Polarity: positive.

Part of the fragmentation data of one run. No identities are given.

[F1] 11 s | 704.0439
LARGE: 644.008. SMALL: 582.005 602.027 622.027 645.005.

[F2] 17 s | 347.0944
LARGE: 347.095. SMALL: 131.001 164.956 166.979 171.018 183.996 185.041 200.974 201.029 223.046 257.004 266.991 329.086.

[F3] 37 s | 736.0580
LARGE: 622.029 644.011. SMALL: 115.037 131.001 149.012 377.014 602.025 603.029 621.964 623.036 645.014.

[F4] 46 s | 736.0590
LARGE: 131.002 622.028 644.009. SMALL: 112.991 115.039 149.011 377.018 645.008.

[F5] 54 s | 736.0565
LARGE: 622.029 644.009. SMALL: 115.034 131.003 149.009 377.018 623.029 640.989 645.016.

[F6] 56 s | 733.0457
LARGE: 622.032 644.010. SMALL: 115.034 131.002 149.012 377.013 386.020 623.031 645.011.

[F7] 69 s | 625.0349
LARGE: 622.029. SMALL: 331.955 393.971 413.977 415.973 455.988 475.995 477.990 540.007 541.009 558.017 623.032.

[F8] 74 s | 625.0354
LARGE: 622.029. SMALL: 331.953 393.970 413.976 415.973 455.987 475.994 477.989 540.006 541.009 558.017 623.032.

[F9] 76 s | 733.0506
LARGE: 622.022 644.009. SMALL: 115.036 131.003 377.020 602.026 623.035 645.015.

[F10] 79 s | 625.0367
LARGE: 622.029. SMALL: 331.954 393.971 413.975 415.973 455.987 475.995 477.990 540.006 541.009 558.018 623.031.

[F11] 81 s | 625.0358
LARGE: 622.029. SMALL: 331.955 393.971 413.977 415.974 455.989 475.994 477.989 540.007 541.009 558.017 623.032.

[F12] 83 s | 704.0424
LARGE: 644.010. SMALL: 455.978 602.028 622.050 645.013 685.968.

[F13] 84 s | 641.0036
LARGE: 602.014.

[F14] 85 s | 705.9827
LARGE: 644.010. SMALL: 582.023 602.026 622.025 645.013 685.975 705.984.

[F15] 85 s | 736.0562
LARGE: 622.028 644.010. SMALL: 115.037 131.001 149.010 377.015 386.022 602.028 623.036 645.012 645.067.

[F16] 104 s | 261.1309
LARGE: 261.130. SMALL: 112.991 131.003 149.014 167.024.

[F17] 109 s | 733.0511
LARGE: 131.002 622.029 644.009. SMALL: 115.036 377.016 602.015 623.032 645.010.

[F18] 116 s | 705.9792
LARGE: 644.007 705.979. SMALL: 602.028 622.038 645.012.

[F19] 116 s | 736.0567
LARGE: 622.025 644.010. SMALL: 131.002 220.934 602.015 645.014.

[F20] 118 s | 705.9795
LARGE: 644.009 705.980. SMALL: 602.019 622.031 645.010 685.966.

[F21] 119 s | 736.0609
LARGE: 622.029 644.010. SMALL: 115.038 131.002 149.016 377.010 602.016 623.036 645.010.

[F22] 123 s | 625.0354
LARGE: 622.029. SMALL: 331.955 393.972 413.977 415.973 455.988 475.994 477.990 540.007 541.009 558.016 623.033.

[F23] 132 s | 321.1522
LARGE: 303.142 321.153. SMALL: 159.100 304.145.

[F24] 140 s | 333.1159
LARGE: 147.044 204.102 275.110 333.116. SMALL: 91.052 114.091 119.048 145.018 148.048 161.096 163.039 164.074 165.073 171.148 185.145 188.175 189.042 205.106 217.105 233.071 276.114 287.111.

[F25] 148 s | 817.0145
LARGE: 419.003 421.001. SMALL: 163.015 221.020 223.015 227.994 238.985 239.989 240.983 318.002 326.981 416.996 418.001 418.157 420.006 422.002 422.999 423.999 424.997 472.937.

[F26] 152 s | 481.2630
LARGE: 481.263. SMALL: 249.117.

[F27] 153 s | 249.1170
LARGE: 100.991 139.051 145.017 161.065 163.028 183.078 189.044 205.092 207.054 227.105 233.070 249.117. SMALL: 119.002 126.045 148.057 152.058 174.073 181.039 187.027 190.049 196.084 234.073.

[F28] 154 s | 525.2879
LARGE: 525.290. SMALL: 271.130.

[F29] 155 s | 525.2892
LARGE: 525.289. SMALL: 525.593 525.676.

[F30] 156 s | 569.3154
LARGE: 569.316. SMALL: 569.632 569.718.

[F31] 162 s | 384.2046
LARGE: 384.204. SMALL: 89.060 133.086 145.017 163.028 177.112 189.043 196.084 207.054 218.100 233.070 234.074 251.082 277.094 278.097 287.149 321.122 359.186 359.683 381.198 381.697 382.196.

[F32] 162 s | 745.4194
LARGE: 745.419.

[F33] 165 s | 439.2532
LARGE: 89.061 133.086 177.113 437.236. SMALL: 87.045 90.062 102.067 131.070 134.090 144.077 166.089 178.115 180.102 217.104 221.139 287.146 317.150 331.171 375.200 391.192 435.218 436.224.

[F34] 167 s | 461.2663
LARGE: 89.060 133.085 144.077 177.112. SMALL: 87.043 90.064 151.041 166.091 178.117 180.099 221.138 344.157 347.171 366.138 414.300 437.240 458.188 458.244 458.292 459.200 459.236 459.288.

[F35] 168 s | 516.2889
LARGE: 516.288. SMALL: 73.030 80.056 87.045 89.061 102.069 124.082 131.073 133.087 134.091 144.079 146.096 155.101 177.114 513.281 513.781 514.274.

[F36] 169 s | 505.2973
LARGE: 89.061 133.087 144.078 177.114. SMALL: 87.046 90.063 102.069 131.072 134.091 166.091 178.117 180.104 188.105 221.141 305.157 349.187 419.235 437.242 479.251 481.268 503.271 503.604.

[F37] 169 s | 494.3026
LARGE: 89.061 102.070 133.087 177.115 394.315 412.326. SMALL: 73.030 80.057 87.045 124.082 134.090 144.081 155.100 221.141 393.214 395.321 413.327 437.237 481.268 491.262 491.766 492.269.

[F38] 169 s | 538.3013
LARGE: 538.301. SMALL: 73.030 80.056 87.045 89.061 102.069 124.082 133.087 134.091 144.079 146.096 155.101 177.114 535.293 535.795 536.294.

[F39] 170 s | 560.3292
LARGE: 560.328. SMALL: 73.031 80.058 87.047 89.063 102.071 124.085 133.090 134.094 144.082 146.099 155.104 177.118 221.146 557.318 557.820 558.320.

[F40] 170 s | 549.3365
LARGE: 89.063 133.091 144.082 177.118. SMALL: 87.048 124.085 131.074 134.094 166.096 178.121 188.110 221.145 243.129 287.157 393.223 435.234 479.264 481.279 523.292 546.306 547.309 547.644.

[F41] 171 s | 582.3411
LARGE: 582.341. SMALL: 89.063 102.071 124.085 133.090 144.082 166.095 177.118 579.333 579.834 580.335.

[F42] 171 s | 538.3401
LARGE: 89.063 102.071 133.090 177.118. SMALL: 73.031 80.058 87.047 90.066 124.085 134.095 144.083 146.099 155.104 175.102 180.109 221.146 349.191 437.252 481.279 525.308 535.307 535.806.

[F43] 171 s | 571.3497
LARGE: 89.063 133.090 144.082 177.118. SMALL: 87.047 124.084 131.074 134.094 166.095 178.121 188.109 221.146 265.173 287.157 435.232 479.264 481.277 523.289 525.308 567.318 568.320 569.334.

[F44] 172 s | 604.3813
LARGE: 604.377. SMALL: 73.034 80.061 87.050 89.066 102.075 124.089 131.079 133.095 134.099 144.087 146.104 155.110 166.101 175.108 177.125 221.153 601.367 601.870 602.372.

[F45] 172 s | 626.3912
LARGE: 626.391. SMALL: 89.066 133.095 144.087 166.102 177.124 623.075 623.383 623.884 624.386.

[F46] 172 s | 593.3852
LARGE: 89.066 133.095 144.087 177.124 343.190. SMALL: 87.051 102.075 131.079 134.099 166.102 178.128 188.117 221.154 265.184 344.195 466.268 467.272 525.328 567.340 590.353 591.358 591.694.

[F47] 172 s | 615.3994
LARGE: 89.066 133.095 144.087 166.102 177.125. SMALL: 87.050 102.075 131.079 134.098 178.128 188.116 210.131 221.154 265.182 287.167 331.196 375.225 435.251 479.279 611.366 612.371 613.382.

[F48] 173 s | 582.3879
LARGE: 89.066 102.075 133.095 177.123. SMALL: 73.033 80.061 87.051 90.070 117.099 124.089 131.079 134.098 144.086 146.104 155.109 178.128 221.155 343.187 460.282 579.355 579.854 580.354.

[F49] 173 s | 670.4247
LARGE: 670.425. SMALL: 89.067 133.096 144.088 166.102 177.125 667.416 667.918 668.420.

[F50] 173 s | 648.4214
LARGE: 89.067 133.096 177.125. SMALL: 73.034 80.061 87.051 90.070 102.075 117.100 124.090 131.081 134.099 144.088 146.105 155.111 166.103 175.110 221.156 645.401 645.903 646.405.

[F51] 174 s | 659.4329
LARGE: 89.067 133.096 144.088 166.103 177.126. SMALL: 87.051 102.075 124.090 131.080 134.100 178.130 188.118 210.132 221.155 243.139 265.185 287.168 611.371 626.399 655.401 656.403 657.414.

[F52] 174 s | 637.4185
LARGE: 89.067 133.096 144.088 177.125. SMALL: 87.051 90.071 124.090 131.081 134.101 166.103 175.109 178.129 188.118 210.131 221.155 265.185 331.198 375.226 479.283 613.381 634.373 635.385.

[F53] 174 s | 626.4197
LARGE: 89.067 133.096 177.125 468.284 623.078 624.080. SMALL: 80.061 87.051 102.076 124.090 146.105 155.111 343.191 344.198 466.267 467.276 469.288 541.049 593.379 594.382 622.076 623.388.

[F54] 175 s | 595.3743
LARGE: 343.181 344.188 345.195 470.286 471.289 595.374. SMALL: 126.097 166.094 180.110 271.157 285.173 303.184 327.185 346.199 347.202 468.269 469.276 472.291 592.346 593.358.

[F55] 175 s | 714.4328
LARGE: 714.431. SMALL: 87.048 89.064 102.072 124.086 131.076 133.092 134.095 144.083 146.100 155.106 166.097 175.104 177.120 188.112 221.148 711.423 711.924 712.426.

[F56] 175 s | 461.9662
LARGE: 73.032 89.064 102.072 133.092 177.120. SMALL: 80.059 87.048 90.068 124.086 131.075 134.095 144.082 146.100 152.066 155.106 161.072 166.097 174.079 178.123 196.096 221.148 233.080.

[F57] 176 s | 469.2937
LARGE: 89.064 124.086 133.092 177.120 180.109 467.270. SMALL: 73.032 80.058 87.049 90.068 102.073 131.077 144.083 146.101 166.096 221.148 233.081 277.107 349.199 393.225 437.255.

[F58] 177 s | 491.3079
LARGE: 73.030 89.062 102.070 133.089 177.116. SMALL: 80.057 87.046 90.066 111.076 124.084 131.073 134.092 144.080 146.098 155.103 166.094 174.076 178.119 188.107 221.142 396.335 414.347.

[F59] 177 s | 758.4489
LARGE: 758.444. SMALL: 87.046 89.062 102.070 117.094 124.084 131.074 133.089 134.093 144.080 146.097 155.103 166.094 175.100 177.116 178.119 188.108 199.129 221.144 755.433 755.936 756.438.

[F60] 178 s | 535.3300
LARGE: 89.062 102.069 133.088 177.115. SMALL: 73.030 80.056 87.046 90.065 111.075 117.093 124.083 131.072 134.092 144.079 146.096 155.102 166.093 174.075 178.119 188.106 210.119 221.142.

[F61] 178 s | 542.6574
LARGE: 89.062 133.088 144.079 177.115 540.635 540.969. SMALL: 73.030 80.056 87.046 102.069 124.083 131.073 134.091 146.096 166.092 178.118 221.142 349.188 393.216 437.242 481.270 525.296.

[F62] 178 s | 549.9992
LARGE: 89.062 102.069 133.088 177.115. SMALL: 73.030 80.056 87.046 90.065 111.075 117.093 124.083 131.072 134.092 144.079 146.096 155.102 166.093 175.098 178.118 188.106 210.119 221.142.

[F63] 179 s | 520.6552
LARGE: 89.062 102.069 133.088 177.115. SMALL: 73.030 80.056 87.046 90.064 117.093 124.083 131.069 134.092 144.079 146.096 155.101 166.092 174.075 178.117 188.108 221.143 517.286 518.290.
